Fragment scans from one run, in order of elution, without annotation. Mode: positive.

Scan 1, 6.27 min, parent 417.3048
81.071;5
95.087;9
105.072;8
106.053;9
107.087;9
109.104;7
119.087;7
121.104;8
133.068;100
133.104;8
134.073;9
135.083;6
135.120;10
145.064;15
145.102;5
147.120;10
149.099;4
149.136;5
159.120;12
161.136;8
165.094;4
175.117;8
199.153;4
201.169;5
213.168;5
237.224;8
245.149;4
266.254;4
270.187;4
289.150;4
381.279;6
397.320;6
399.328;4
414.268;4
415.256;14
415.310;56

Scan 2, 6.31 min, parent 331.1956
79.057;7
83.085;3
95.087;9
97.103;3
105.035;32
105.072;5
107.088;3
117.075;3
119.052;22
119.089;6
121.067;3
121.105;8
125.099;3
131.086;5
133.102;4
135.082;6
135.121;4
147.083;3
147.118;5
149.063;100
150.066;8
151.080;3
157.104;6
159.122;4
161.133;5
163.079;43
163.116;3
164.082;5
187.154;4
243.171;3
259.118;3
261.105;3
331.195;90

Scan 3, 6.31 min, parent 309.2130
107.087;2
123.046;11
151.078;2
178.127;3
179.111;7
193.127;100
194.130;11
207.142;2

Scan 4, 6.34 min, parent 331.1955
81.071;3
93.072;3
94.075;3
95.087;5
105.036;24
107.087;4
109.103;4
119.053;3
125.099;5
135.085;3
139.075;3
149.064;71
150.068;4
161.101;3
163.080;13
163.116;4
175.118;3
180.116;3
243.172;4
311.208;3
329.181;3
331.195;100

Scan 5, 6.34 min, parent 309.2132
81.036;3
123.047;14
135.084;2
142.163;2
145.106;2
151.080;2
151.115;4
165.095;42
166.099;3
168.142;3
179.110;9
193.127;100
194.130;9
263.207;4
291.204;2

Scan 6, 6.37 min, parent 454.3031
81.071;3
85.102;3
93.073;3
95.088;7
97.103;5
98.987;9
107.087;4
109.104;7
111.084;3
119.088;4
121.104;3
123.119;4
133.105;4
135.120;4
145.105;4
147.120;5
149.099;3
149.134;4
151.078;2
155.014;24
159.119;5
161.137;4
165.095;6
173.026;3
173.136;4
175.154;3
282.287;18
313.281;100
314.285;22
315.289;3
393.248;3
451.279;7
451.313;7
452.278;3
452.316;5
454.307;5

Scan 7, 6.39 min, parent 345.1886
95.052;3
95.089;5
105.035;11
107.040;3
107.087;4
109.104;6
111.083;4
121.104;3
125.095;3
133.106;4
135.083;4
137.064;26
145.106;4
149.098;4
161.136;4
163.080;8
203.146;4
215.049;7
233.061;12
289.124;55
290.125;7
298.318;15
345.188;100

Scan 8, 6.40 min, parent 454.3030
81.073;5
93.071;6
95.089;8
98.986;8
107.087;5
109.103;13
119.090;4
121.104;6
123.120;7
125.099;4
133.105;5
135.120;5
145.105;5
147.120;6
149.096;6
149.133;4
155.015;24
159.120;6
161.100;4
161.136;8
163.115;5
165.094;8
173.026;6
175.118;3
187.151;4
282.285;17
313.281;100
314.283;19
351.192;5
369.202;6
437.349;5
451.239;11
451.314;7
452.246;5
452.282;8
452.319;5

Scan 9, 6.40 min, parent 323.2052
95.086;2
109.008;11
109.104;3
137.003;100
155.015;16
167.088;3
195.085;3
211.078;4
223.082;4
321.208;3

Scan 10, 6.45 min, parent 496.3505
86.099;6
104.109;22
125.002;7
184.078;100
185.081;8
258.116;3
313.281;4
478.341;4
493.322;3
496.350;18

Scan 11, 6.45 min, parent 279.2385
67.056;29
79.057;26
81.072;99
82.075;8
83.088;12
91.057;18
93.072;38
95.052;9
95.088;100
96.092;8
105.072;20
107.087;19
109.067;8
109.103;22
119.086;10
121.104;24
123.085;6
123.119;12
131.088;11
133.103;9
135.121;22
137.136;12
149.101;11
149.136;11
161.136;7
163.112;8
167.089;15
173.137;15
178.078;8
181.127;8
187.153;7
223.082;7
231.156;7
240.162;8
261.226;8
277.225;8

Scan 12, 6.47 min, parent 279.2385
67.057;34
69.072;6
79.056;24
81.072;100
82.075;8
83.087;5
91.056;11
93.072;26
95.052;4
95.088;87
97.104;3
105.073;9
107.088;23
109.067;3
109.104;32
119.089;5
121.104;16
123.120;11
131.089;18
133.103;9
135.120;16
136.124;4
137.136;9
145.104;9
147.121;8
149.101;7
149.137;11
151.117;3
151.151;3
159.121;9
163.112;3
163.152;5
173.136;10
177.130;3
231.157;5
279.235;4

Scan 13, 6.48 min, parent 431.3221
106.052;50
107.088;9
109.104;14
116.036;14
121.104;9
133.106;7
135.120;12
145.064;100
145.104;9
146.066;8
147.121;9
149.100;19
149.136;11
159.122;10
161.136;13
163.075;24
163.152;7
165.096;7
189.132;9
191.110;7
227.146;7
227.184;8
233.231;14
251.243;23
255.217;7
280.271;30
298.281;12
309.265;11
326.277;19
337.256;10
355.272;14
395.302;10
397.319;24
413.309;7
429.277;11
429.323;12

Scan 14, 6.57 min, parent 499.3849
81.073;7
95.088;7
97.103;6
107.088;9
109.104;12
119.088;9
121.105;7
123.086;7
125.099;12
133.104;11
135.082;8
147.122;7
149.102;8
149.137;10
153.094;8
161.135;7
165.095;6
171.108;9
175.154;8
184.079;9
189.118;10
223.174;10
227.133;11
245.145;11
313.223;23
314.226;7
391.253;9
415.327;16
416.328;8
443.328;8
455.327;6
457.303;8
481.377;6
496.334;9
497.322;70
499.386;100

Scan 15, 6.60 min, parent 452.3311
89.061;21
93.072;6
95.089;5
100.077;8
101.097;8
105.037;5
107.089;8
109.104;10
111.047;13
119.088;5
121.105;7
123.119;5
135.118;10
145.107;7
145.126;18
147.120;8
149.100;7
155.074;100
156.078;6
157.090;19
161.136;9
163.137;34
164.138;5
173.087;13
177.095;5
217.111;19
255.167;11
261.139;12
317.205;15
331.158;6
335.232;9
397.321;5
449.263;33
449.297;23
450.263;12
450.303;11

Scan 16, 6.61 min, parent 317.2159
95.051;2
95.087;7
105.035;36
109.103;3
121.103;3
123.084;2
135.117;3
149.063;100
150.066;8
302.224;3
315.200;5
315.237;2
317.217;21

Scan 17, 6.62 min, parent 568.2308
86.099;12
105.037;9
109.104;4
123.119;3
125.099;3
142.941;3
149.063;100
150.067;11
193.090;12
194.089;5
199.186;40
200.186;4
209.084;4
227.180;71
228.183;12
233.083;8
267.250;4
295.244;8
340.268;36
341.271;8
365.142;4
374.319;2
375.314;2
381.104;7
391.218;3
408.334;3
425.360;6
451.145;3
453.353;12
454.361;2
550.365;2
564.918;2
565.312;27
565.380;18
566.316;13
566.384;10

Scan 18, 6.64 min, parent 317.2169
77.043;3
81.072;8
93.073;7
95.052;5
95.089;4
105.036;39
107.088;3
109.071;3
109.105;3
123.084;3
123.118;4
135.120;3
149.064;100
150.069;8
175.154;4
179.037;3
225.166;6
271.130;3
273.142;3
302.220;3
317.218;28

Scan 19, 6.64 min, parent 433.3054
95.088;13
105.037;14
107.089;14
109.104;15
119.088;13
121.104;12
131.089;13
133.103;16
135.121;15
145.104;64
147.120;25
149.063;12
149.136;34
157.105;15
159.121;22
161.137;24
163.079;12
173.137;12
185.137;13
199.153;22
201.168;16
213.169;26
215.185;18
245.157;16
253.201;57
254.206;13
255.218;26
271.212;50
273.227;16
309.265;100
310.269;30
337.261;25
355.273;59
356.275;15
413.314;16
431.285;11

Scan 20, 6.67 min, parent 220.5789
77.041;16
93.072;7
95.050;15
105.037;100
105.073;5
106.039;9
117.006;5
148.991;4
150.988;15
153.994;9
160.993;13
163.078;5
179.006;30
180.009;6
197.017;61
198.021;8
212.991;6
215.028;81
216.033;12

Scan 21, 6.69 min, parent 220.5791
77.042;9
95.052;19
105.036;90
105.075;6
106.042;7
117.004;7
117.070;6
149.992;10
150.988;15
160.997;25
169.000;8
179.008;57
197.017;75
215.028;100
216.034;11
218.163;5

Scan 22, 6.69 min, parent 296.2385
67.057;12
79.057;23
81.036;36
81.072;31
83.052;19
83.088;8
91.056;19
93.072;33
95.052;37
95.088;24
97.067;9
105.073;33
107.088;30
109.068;14
109.104;27
119.089;21
121.105;15
123.120;8
125.100;9
133.105;42
135.120;17
137.099;11
147.121;19
149.136;10
151.116;100
152.119;10
153.131;11
161.138;18
163.117;17
165.132;45
179.148;19
197.016;9
215.028;12
249.228;13
277.224;31
278.229;9

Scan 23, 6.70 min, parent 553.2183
81.070;1
105.039;1
106.052;2
109.104;1
125.098;1
131.089;1
133.088;1
135.119;1
145.105;1
149.063;1
163.081;2
189.123;1
207.144;1
227.133;1
233.084;1
243.107;1
261.117;1
263.170;2
277.224;1
283.191;1
290.219;1
291.204;1
293.220;1
299.188;1
333.103;21
334.107;4
373.135;1
388.315;1
431.179;15
432.183;3
433.183;1
473.360;1
550.380;2
551.357;2
551.404;3
553.219;100

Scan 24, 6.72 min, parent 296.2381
67.057;19
79.056;31
81.036;79
81.072;54
82.076;9
83.051;16
83.088;11
91.057;38
93.072;45
95.051;62
95.088;28
97.067;10
97.103;9
105.048;9
105.073;42
107.088;37
109.068;26
109.104;28
119.088;27
121.104;16
123.084;11
123.119;15
125.099;12
131.089;10
133.104;48
135.084;10
135.120;15
147.120;21
151.116;100
152.119;16
161.137;25
165.132;61
179.149;17
197.018;9
249.228;13
277.224;40

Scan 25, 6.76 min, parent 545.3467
83.087;20
89.062;14
93.072;16
97.103;24
107.087;15
109.104;22
125.099;52
127.114;23
133.090;32
137.099;14
157.090;36
163.117;16
165.095;18
171.106;35
175.100;35
184.079;13
189.118;30
201.155;13
213.117;81
214.125;14
227.134;76
245.144;17
261.153;19
297.180;13
323.195;16
337.215;14
345.216;15
357.236;41
371.247;40
383.217;43
401.227;58
403.255;22
447.284;14
527.332;35
542.392;37
543.345;100

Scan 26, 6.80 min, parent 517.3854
83.087;1
89.062;2
95.089;1
99.083;1
107.089;1
109.102;1
119.089;1
121.068;1
121.105;1
125.099;2
133.089;2
133.104;2
135.083;1
137.101;1
145.106;1
147.119;1
149.100;1
159.121;1
163.116;1
171.107;1
175.152;1
177.115;1
189.118;1
227.134;3
245.143;1
247.211;1
311.263;1
317.214;1
331.193;1
407.211;1
495.270;2
497.363;1
514.367;2
515.371;24
517.385;100

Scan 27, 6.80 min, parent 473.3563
81.072;1
93.073;2
95.088;1
98.987;1
105.073;1
107.089;1
109.104;2
121.103;1
123.119;1
133.105;2
135.121;1
137.102;1
145.104;1
147.120;2
149.099;1
149.137;1
151.116;1
155.015;2
159.121;1
161.137;1
163.152;1
165.096;2
173.138;1
175.151;1
187.154;1
189.129;1
189.168;1
203.186;1
221.160;1
261.152;1
317.220;1
437.303;1
470.312;1
471.239;1
471.343;24
473.356;100

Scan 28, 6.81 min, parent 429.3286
93.074;1
95.087;1
107.089;3
109.069;1
109.104;1
119.087;1
121.105;1
125.099;1
133.106;1
135.081;1
135.121;2
139.115;1
145.104;1
147.123;2
149.136;1
151.078;2
151.118;1
159.120;2
161.094;1
161.135;2
169.017;1
169.109;1
175.115;1
183.032;1
189.166;1
190.176;1
191.107;1
195.122;1
215.180;1
255.218;1
271.212;1
273.233;1
281.232;1
371.159;1
427.315;24
429.330;100

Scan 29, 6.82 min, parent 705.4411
89.062;3
121.067;3
133.089;7
135.120;2
144.081;5
147.085;1
149.136;1
165.095;2
166.093;2
177.117;5
188.107;1
195.144;1
210.123;2
221.145;2
232.139;1
247.212;6
248.216;1
279.239;1
291.238;4
292.243;1
323.279;2
337.213;2
341.297;1
359.304;8
360.307;2
365.145;7
407.213;3
451.241;4
452.248;1
495.271;3
605.434;3
606.443;1
702.433;3
702.938;2
703.447;4
705.440;100

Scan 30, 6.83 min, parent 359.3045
81.073;25
93.072;23
95.088;48
105.037;16
107.088;47
109.104;52
119.089;11
121.105;68
123.120;21
133.106;24
135.121;100
136.124;11
147.122;25
149.137;81
151.117;16
153.094;9
161.137;17
163.080;13
163.117;15
163.153;46
167.111;14
175.152;13
177.132;19
177.168;20
181.129;17
187.152;9
189.168;19
195.143;30
203.184;11
209.159;9
217.201;11
235.177;12
249.192;15
263.207;13
323.281;12
359.304;44

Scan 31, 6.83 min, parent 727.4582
85.103;1
89.062;4
121.068;2
133.089;8
134.094;1
144.081;3
147.085;1
165.096;2
166.095;3
175.101;1
177.117;5
188.109;2
209.122;1
210.123;1
221.144;1
232.139;1
247.213;5
248.216;1
291.241;4
292.243;1
349.189;1
359.304;1
363.189;1
399.300;1
407.217;2
451.241;3
452.248;1
495.270;2
539.293;1
724.446;2
724.507;2
724.961;2
725.472;3
727.457;100

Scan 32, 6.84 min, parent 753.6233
95.088;2
109.104;3
121.104;3
135.121;7
137.136;3
149.137;11
151.116;3
163.153;9
169.127;3
177.169;7
181.127;4
189.169;2
191.185;4
195.143;10
203.185;3
205.164;3
209.160;6
217.201;3
223.176;4
231.216;2
235.176;4
237.192;3
245.234;5
249.192;8
263.208;7
277.224;4
323.283;10
324.286;3
341.293;16
342.297;4
359.305;100
360.308;30
361.311;3
749.971;21
750.473;15
750.974;5

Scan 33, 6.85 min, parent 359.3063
81.073;25
93.073;24
95.089;50
105.074;11
107.089;44
109.105;52
119.090;13
121.105;67
123.121;17
133.105;27
135.121;100
145.105;11
147.121;28
149.101;8
149.138;76
150.141;9
151.117;9
153.096;9
159.123;9
161.138;20
163.117;13
163.154;38
167.113;9
175.154;15
177.133;18
177.170;15
181.128;12
187.154;8
189.170;17
195.145;26
203.186;13
235.179;8
249.192;12
263.209;12
323.285;8
359.305;37

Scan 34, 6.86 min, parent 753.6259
109.105;3
121.105;2
135.121;6
137.137;3
149.138;11
151.117;3
151.153;2
163.154;9
169.128;3
177.170;7
181.128;4
189.170;3
191.186;3
195.145;10
203.186;3
205.166;3
209.161;6
217.202;3
223.177;4
231.219;2
235.177;3
237.193;3
245.235;4
249.193;8
263.209;7
277.226;4
323.284;10
324.287;3
341.295;16
342.299;4
359.306;100
360.310;29
361.314;3
749.976;12
750.476;9
750.978;3

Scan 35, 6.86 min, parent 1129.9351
149.138;3
163.154;2
169.128;2
177.170;2
195.145;3
209.161;2
223.177;2
245.235;2
249.193;3
263.209;3
323.284;4
341.295;13
342.299;3
359.307;100
360.310;26
361.313;3

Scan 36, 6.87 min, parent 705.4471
85.104;1
87.046;1
89.063;4
121.069;2
133.090;7
144.082;4
147.085;1
165.096;1
166.096;3
177.118;3
188.109;2
210.125;1
221.146;1
232.139;1
247.214;5
248.217;1
279.241;1
291.242;3
292.243;1
359.305;2
363.190;1
407.217;2
408.223;1
451.246;3
452.248;1
495.272;2
539.298;1
605.443;1
702.437;3
702.946;2
703.465;2
705.446;100

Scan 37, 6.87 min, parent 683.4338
85.104;1
87.047;1
89.063;4
121.069;2
133.090;6
144.082;3
147.084;1
165.097;1
166.096;2
177.118;4
188.110;2
210.126;1
221.146;1
232.138;1
247.214;5
248.217;1
273.229;1
291.242;3
292.246;1
363.192;1
407.217;3
451.245;3
452.247;1
495.274;2
539.301;1
680.424;2
680.482;1
680.923;2
681.434;2
681.929;1
683.432;100

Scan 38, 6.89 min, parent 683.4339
85.105;1
89.063;4
121.069;2
131.075;1
133.090;7
135.087;1
144.082;4
147.085;1
149.102;1
163.118;1
165.096;1
166.097;3
177.118;4
188.111;2
210.125;1
221.146;2
232.138;1
247.215;5
248.217;1
291.242;3
292.245;1
363.194;1
407.218;3
451.245;3
452.253;1
495.272;2
539.301;1
680.425;3
680.926;2
681.446;2
683.433;100

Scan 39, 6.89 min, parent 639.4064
89.063;4
121.069;2
133.091;7
144.082;3
147.086;1
149.101;1
165.098;1
166.096;2
177.119;3
188.110;1
210.126;1
221.147;1
247.215;4
248.218;1
291.242;3
363.189;1
407.217;3
451.245;3
452.247;1
495.275;2
496.276;1
539.301;1
636.398;3
636.901;2
637.381;3
637.903;1
639.405;100

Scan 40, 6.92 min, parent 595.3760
71.088;1
85.104;1
89.063;3
121.068;2
133.090;6
144.082;2
147.085;1
149.099;1
163.118;1
165.096;1
166.095;2
177.118;3
188.110;1
221.144;1
247.212;3
248.217;1
291.242;2
363.188;1
407.218;2
408.221;1
451.243;3
452.248;1
495.271;2
592.369;4
592.869;2
593.384;3
595.376;100

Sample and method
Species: Homo sapiens
Mass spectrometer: impact
Method: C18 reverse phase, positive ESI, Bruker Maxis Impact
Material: feces
Clinical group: healthy
Extract: methanol-water (1:1)
Title: SEED Grants - - Fecal
